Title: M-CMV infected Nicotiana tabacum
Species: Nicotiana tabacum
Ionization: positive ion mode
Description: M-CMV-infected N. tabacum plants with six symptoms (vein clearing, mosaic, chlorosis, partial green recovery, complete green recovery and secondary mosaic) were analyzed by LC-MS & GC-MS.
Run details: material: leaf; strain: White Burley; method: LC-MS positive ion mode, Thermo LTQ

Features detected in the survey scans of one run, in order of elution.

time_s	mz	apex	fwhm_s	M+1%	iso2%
74	361.0	2.4e5	5	24	-
76	210.0	4.0e6	6	7	2
76	438.0	1.8e5	6	-	-
76	144.1	1.5e5	2	18	-
76	96.2	1.0e5	2	-	-
76	172.1	8.2e4	2	-	-
76	222.1	3.6e5	3	11	11
76	401.7	3.5e5	6	-	-
78	202.2	1.4e6	2	13	4
79	124.0	4.8e5	2	6	-
79	256.2	2.1e5	2	19	-
79	206.1	1.2e5	2	14	-
79	341.1	8.0e4	2	-	-
79	179.1	1.0e6	2	13	-
79	332.3	4.9e5	1	14	4
79	357.3	2.6e5	2	23	-
79	339.0	9.5e4	2	31	-
80	161.1	4.0e6	2	14	-
81	96.0	2.7e5	6	-	-
82	377.9	9.2e4	2	18	-
82	186.1	5.8e6	2	11	2
82	371.2	6.5e5	2	24	6
82	138.0	3.1e6	2	10	1
82	323.0	9.7e4	2	-	-
82	367.1	8.2e4	2	20	-
83	182.1	4.5e5	2	11	-
83	430.0	2.0e5	2	24	5
83	429.2	7.6e4	2	-	-
83	245.0	7.8e5	2	11	-
83	488.9	4.6e5	2	19	3
83	262.0	1.3e5	1	14	-
84	330.2	1.1e5	2	14	-
85	256.0	2.5e5	2	11	6
85	192.0	1.0e5	3	-	-
85	136.0	1.6e5	2	-	-
87	205.0	4.2e5	2	11	-
87	168.1	1.0e5	2	-	-
87	188.1	7.6e4	3	-	-
88	176.1	1.9e5	2	20	-
89	166.1	8.5e4	2	-	-
89	95.7	1.6e5	4	-	-
90	132.0	1.3e6	2	8	1
90	268.1	1.1e5	2	-	-
90	260.3	8.1e4	2	22	-
90	279.1	2.4e5	10	-	-
90	195.9	9.6e4	6	-	-
92	348.2	2.7e5	2	14	3
92	268.3	2.0e5	3	-	-
92	208.0	8.4e4	2	-	-
92	135.0	2.5e7	2	7	1
92	268.9	1.6e6	2	11	2
93	266.0	1.6e5	2	-	-
93	132.1	1.4e6	2	10	-
94	284.2	9.2e4	2	20	-
95	168.1	1.2e5	2	-	-
95	279.1	3.0e5	10	21	-
96	163.1	1.0e6	10	-	-
96	126.0	1.9e5	2	14	-
96	210.0	1.0e5	13	-	-
99	169.1	3.3e5	2	11	-
99	102.0	9.4e4	11	-	-
99	203.1	9.0e4	2	-	-
100	237.7	1.6e5	2	-	-
100	474.5	1.1e5	2	24	6
100	88.0	2.6e5	2	-	-
101	270.2	8.9e4	2	-	-
101	328.1	1.1e5	2	14	7
103	96.0	5.0e5	11	-	-
103	168.1	2.7e5	2	-	-
104	88.0	2.2e7	2	6	-
104	95.5	1.9e5	4	-	-
104	210.9	1.9e5	2	19	-
104	213.0	8.2e4	2	-	-
106	270.0	2.0e5	2	13	-
106	282.1	1.8e5	3	-	-
106	789.6	1.2e5	2	46	12
109	220.1	6.5e5	2	11	6
111	201.0	9.6e4	2	-	-
112	95.8	3.9e5	10	-	-
112	627.6	1.3e5	2	39	9
113	185.1	9.2e4	2	-	-
114	174.1	8.4e6	1	9	1
114	173.1	3.7e6	2	-	-
114	347.1	4.5e5	1	16	4
114	345.1	3.2e5	1	-	-
114	196.1	1.2e5	2	-	-
114	302.3	9.4e4	1	-	-
115	172.2	2.5e6	2	-	-
115	171.2	8.3e5	2	-	-
115	346.1	4.3e5	1	-	-
115	344.1	2.0e5	2	-	-
115	343.1	9.0e4	2	-	-
115	243.4	2.3e5	1	-	-
116	166.1	5.8e6	2	9	1
116	627.6	1.3e5	2	30	7
116	188.0	9.7e4	2	-	-
116	225.2	8.3e4	3	-	-
119	219.2	1.5e5	2	-	-
120	162.1	8.7e4	2	-	-
120	153.8	7.6e4	2	-	-
121	122.0	1.3e7	2	9	1
121	242.9	2.6e5	2	20	5
121	348.1	1.2e5	1	18	-
121	400.1	8.0e4	4	38	10
123	212.0	8.9e4	2	-	-
123	203.2	1.4e5	2	-	-
124	184.1	1.3e5	2	-	-
124	178.1	9.3e4	6	-	-
125	316.3	1.7e5	1	18	10
125	189.1	8.5e4	2	-	-
125	220.1	6.7e5	2	12	3
125	461.1	8.7e4	2	22	11
125	242.1	8.3e4	2	12	-
126	234.2	1.0e5	2	-	-
129	252.0	1.5e5	2	14	-
129	250.2	1.4e5	2	16	-
129	229.0	1.1e5	2	-	-
129	448.4	3.9e5	2	25	5
132	280.1	1.3e5	2	17	-
133	319.2	5.5e5	2	19	3
133	95.6	2.1e5	6	-	-
134	298.1	1.3e5	2	17	-
134	306.2	8.4e4	2	-	-
134	300.3	7.9e4	2	-	-
135	387.1	1.7e5	2	21	-
135	161.1	4.4e5	2	13	-
135	370.2	9.4e4	2	31	20
136	210.1	1.2e7	2	13	2
136	419.1	2.3e6	2	24	6
136	232.2	1.2e5	2	-	-
136	836.8	8.6e4	2	-	-
136	418.2	4.4e5	2	-	-
137	205.2	6.8e5	2	15	-
137	304.1	8.7e4	21	25	-
138	96.0	7.7e5	26	-	-
138	298.2	8.5e4	2	20	-
139	316.3	5.4e5	2	21	4
139	256.0	1.9e5	2	19	-
140	545.1	1.0e5	1	22	-
140	193.9	2.2e5	2	-	-
140	295.2	1.1e5	3	-	-
141	442.1	7.8e4	2	13	-
141	387.1	2.5e5	2	23	5
142	300.3	2.0e5	2	29	-
142	102.0	1.4e5	21	-	-
143	130.1	1.3e6	2	10	-
143	318.2	1.9e5	2	17	7
143	176.0	1.8e5	2	14	-
144	231.2	6.9e5	2	15	3
144	190.1	3.1e5	2	9	-
144	152.1	1.0e5	3	-	-
145	195.1	8.0e4	4	-	-
147	151.1	7.8e4	3	-	-
148	295.1	1.4e5	4	-	-
151	333.3	1.6e5	2	21	7
151	114.0	9.4e5	2	9	-
151	227.2	9.7e4	2	26	-
152	300.2	1.7e5	2	24	-
154	181.0	1.1e5	2	-	-
155	96.0	7.5e5	4	-	-
157	198.0	3.5e5	2	22	-
157	197.1	1.2e6	2	-	-
157	213.9	1.6e5	1	24	-
157	404.0	3.8e5	2	27	-
157	195.9	1.6e5	10	-	-
157	409.3	1.1e5	2	23	-
158	284.1	1.2e5	2	17	-
158	170.1	1.2e6	2	13	-
158	187.0	1.1e6	2	13	-
158	191.1	5.5e5	2	-	-
158	359.1	4.3e5	2	-	-
158	360.1	2.4e5	2	35	8
158	192.1	1.7e5	2	13	-
158	221.1	1.5e5	2	25	-
158	336.9	1.5e5	1	-	-
159	169.1	4.7e6	2	-	-
159	186.0	3.3e6	2	-	-
159	168.1	5.5e5	2	-	-
159	358.3	1.2e5	3	-	-
159	190.1	8.2e4	2	-	-
159	353.0	2.3e5	2	25	11
159	375.1	1.6e5	2	-	-
159	324.2	1.1e5	2	-	-
159	329.3	8.7e4	2	-	-
159	376.2	8.0e4	2	22	-
159	591.2	8.4e4	3	15	19
160	185.1	1.3e7	2	-	-
160	368.9	3.6e6	2	16	4
160	201.9	3.6e6	2	10	-
160	391.0	1.2e6	2	18	4
160	368.2	1.0e6	3	-	-
160	207.1	9.8e5	2	11	-
160	95.8	4.7e5	5	-	-
160	623.1	2.1e5	2	35	14
160	384.7	1.1e5	2	-	-
160	385.3	1.1e5	3	-	-
160	606.2	7.8e4	2	-	-
160	201.2	6.8e5	3	-	-
160	206.2	1.4e5	2	-	-
160	367.2	1.2e5	2	-	-
160	622.3	1.1e5	2	-	-
161	390.3	2.7e5	2	-	-
161	291.3	9.7e4	2	-	-
163	195.9	1.1e5	6	-	-
164	344.2	1.8e5	2	17	13
164	163.1	4.9e5	32	14	5
164	347.3	1.2e5	2	36	14
165	204.1	1.3e5	4	-	-
166	508.1	1.0e5	1	17	-
166	331.2	8.2e4	2	24	-
167	400.9	5.7e5	2	30	28
167	477.8	9.2e4	2	37	-
167	231.8	8.3e4	2	-	-
167	200.1	3.0e7	2	10	-
167	202.0	9.8e6	2	11	-
167	398.9	9.0e5	2	37	-
167	398.2	2.3e5	2	-	-
167	222.1	1.9e5	2	16	-
168	82.8	8.1e4	2	-	-
170	370.1	2.7e5	2	21	-
170	406.2	8.1e4	2	-	-
170	169.1	3.9e5	3	-	-
170	430.4	8.9e4	2	35	11
170	266.1	7.9e4	2	-	-
170	312.1	2.1e5	2	-	-
171	252.1	1.9e5	2	12	8
171	257.2	1.6e5	2	16	7
172	188.1	1.3e5	2	-	-
172	245.2	9.9e4	2	-	-
172	340.3	7.9e4	2	-	-
173	288.2	2.7e5	2	21	-
173	388.3	2.0e5	2	23	13
173	178.1	9.0e4	2	18	-
174	204.1	4.2e5	2	-	-
174	222.1	9.6e4	2	-	-
174	312.1	2.1e5	2	17	8
174	700.1	1.3e5	2	30	-
176	95.5	2.8e5	3	-	-
176	217.2	7.9e4	2	-	-
177	365.2	1.1e5	2	17	-
178	377.3	2.6e5	2	20	-
178	124.0	1.5e5	2	12	9
180	244.1	9.9e6	2	13	-
180	246.0	9.7e6	2	10	1
180	488.8	5.7e5	2	25	-
180	486.8	3.0e5	1	26	-
180	490.8	2.8e5	2	13	5
180	268.0	1.2e5	2	19	-
180	266.1	9.9e4	2	-	-
180	231.2	8.0e4	2	-	-
182	198.2	2.6e5	2	-	-
182	214.0	2.5e5	2	19	20
182	196.1	9.0e5	2	-	-
182	197.2	6.7e5	2	-	-
182	212.9	2.0e5	2	-	-
182	218.1	1.3e5	2	-	-
182	219.1	1.0e5	2	-	-
182	414.0	7.9e4	2	-	-
182	432.3	3.2e5	2	18	-
182	195.2	1.1e5	4	-	-
183	195.4	1.3e5	3	-	-
183	406.2	1.9e5	2	31	-
185	370.1	1.5e5	2	17	-
185	162.1	1.2e5	2	-	-
186	401.1	1.2e5	7	23	-
187	182.2	1.1e5	2	-	-
190	537.1	2.1e5	2	27	7
190	476.5	1.7e5	1	27	11
190	201.2	1.3e5	2	-	-
190	93.0	1.4e5	146	-	-
191	238.3	3.5e5	2	-	-
193	454.4	1.1e5	3	-	-
193	234.1	1.1e7	2	12	2
193	217.1	1.4e6	2	13	-
193	455.0	8.6e5	3	17	4
193	449.8	5.3e5	3	-	-
193	239.1	4.2e5	3	11	-
193	449.1	2.3e5	3	-	-
195	96.0	1.1e6	11	-	-
195	188.1	2.2e5	2	24	-
195	205.1	1.3e5	2	-	-
195	210.1	1.1e5	2	-	-
195	266.1	7.5e5	2	13	-
195	271.1	1.4e5	2	20	-
197	520.4	8.7e4	2	22	15
198	236.0	2.2e6	2	11	2
198	159.1	8.2e4	2	-	-
198	241.2	2.1e5	2	23	-
198	271.2	8.0e4	2	-	-
200	321.1	1.7e5	2	26	-
200	337.9	1.2e5	2	18	-
201	688.2	1.1e5	2	36	12
203	321.1	1.7e5	2	18	8
205	96.7	4.2e6	174	-	-
205	102.0	9.2e4	56	-	-
205	169.1	7.8e4	4	-	-
205	95.6	4.9e5	8	-	-
205	279.1	3.0e5	21	-	-
206	298.1	8.3e4	2	25	-
207	151.1	2.6e6	2	18	2
207	270.1	1.8e5	3	23	27
207	473.5	1.3e5	2	26	7
207	182.9	9.8e4	2	-	-
207	173.1	8.0e4	2	-	-
207	150.1	1.6e5	2	-	-
207	301.2	7.6e4	2	-	-
208	192.1	4.5e5	2	10	-
208	197.1	2.7e5	2	-	-
208	214.0	1.5e5	2	22	-
210	96.1	1.1e6	5	-	-
211	97.8	1.5e5	175	-	-
211	95.6	4.0e5	3	-	-
214	389.3	9.0e5	2	-	-
214	390.4	5.5e5	2	27	4
214	388.4	1.0e5	2	-	-
214	178.1	8.1e4	2	-	-
216	199.0	6.2e6	2	16	2
216	204.1	1.2e6	2	17	-
216	218.3	7.2e5	2	22	11
216	377.3	2.0e5	2	-	-
216	446.1	9.6e4	3	-	-
216	198.0	2.3e7	2	-	-
216	203.0	3.1e6	2	-	-
216	182.2	1.4e6	2	15	4
216	384.0	3.0e5	2	27	9
216	136.1	1.7e5	4	14	-
216	181.2	5.3e6	2	-	-
216	377.8	1.0e6	2	-	-
216	180.2	9.3e5	2	-	-
216	383.0	6.4e5	2	-	-
216	378.9	4.3e5	2	19	11
216	382.2	2.0e5	2	-	-
217	202.1	3.2e5	3	-	-
217	179.2	1.2e5	3	-	-
217	611.0	1.0e5	3	-	-
217	135.1	5.8e5	4	-	-
218	134.2	9.5e4	3	-	-
218	841.4	1.2e5	2	45	15
218	242.0	7.9e4	2	18	-
220	262.3	2.7e5	2	15	5
220	322.2	1.7e5	2	18	9
225	371.1	9.8e4	2	21	-
225	95.6	3.3e5	7	-	-
226	285.2	1.5e5	2	24	-
226	280.1	3.1e5	2	18	-
227	839.3	1.8e5	2	60	14
227	522.4	3.3e5	2	-	-
227	523.4	2.8e5	2	47	14
229	316.0	9.2e4	2	24	-
230	151.1	2.2e5	3	-	-
230	182.0	1.5e5	3	-	-
230	150.0	7.1e5	2	-	-
230	166.9	2.3e5	2	-	-
230	172.1	7.9e4	2	-	-
230	299.1	7.7e4	2	-	-
230	180.0	3.8e5	2	-	-
231	105.8	9.4e4	58	-	-
232	254.0	2.7e5	2	14	-
232	378.1	9.5e4	2	35	16
233	96.0	8.6e5	5	-	-
234	473.9	1.1e5	2	21	-
234	457.1	8.9e4	2	25	-
235	217.2	1.1e5	3	-	-
235	194.1	3.1e5	2	-	-
236	228.0	3.7e5	2	12	4
236	95.6	3.0e5	2	-	-
236	233.2	1.2e5	2	-	-
238	206.1	1.5e6	2	10	3
238	351.1	1.1e5	2	-	-
238	211.1	3.8e5	2	-	-
238	189.1	1.5e5	2	-	-
239	196.0	1.4e5	4	-	-
239	603.2	1.1e5	2	-	-
239	604.2	8.6e4	3	-	-
240	319.0	7.3e5	2	-	-
240	301.2	3.1e5	2	-	-
240	320.1	3.1e5	2	28	8
240	324.3	2.6e5	2	-	-
240	302.3	1.9e5	2	-	-
240	625.2	1.5e5	2	-	-
240	325.3	1.4e5	2	26	8
240	626.2	1.2e5	2	-	-
240	300.3	1.1e5	2	-	-
240	627.2	9.3e4	2	40	-
240	303.3	9.0e4	2	-	-
240	195.0	2.4e5	2	-	-
240	211.9	1.1e5	2	-	-
240	204.1	1.1e5	4	-	-
241	172.2	1.1e5	3	-	-
241	173.0	9.4e4	3	-	-
241	96.1	1.3e6	4	-	-
241	221.9	4.0e5	2	13	18
241	190.1	3.2e5	2	14	-
241	227.2	1.8e5	2	-	-
241	840.2	1.1e5	2	45	-
241	839.5	8.2e4	2	-	-
244	823.3	4.8e5	2	53	13
244	95.6	4.3e5	7	-	-
244	845.5	1.5e5	2	50	16
244	822.6	1.3e5	2	-	-
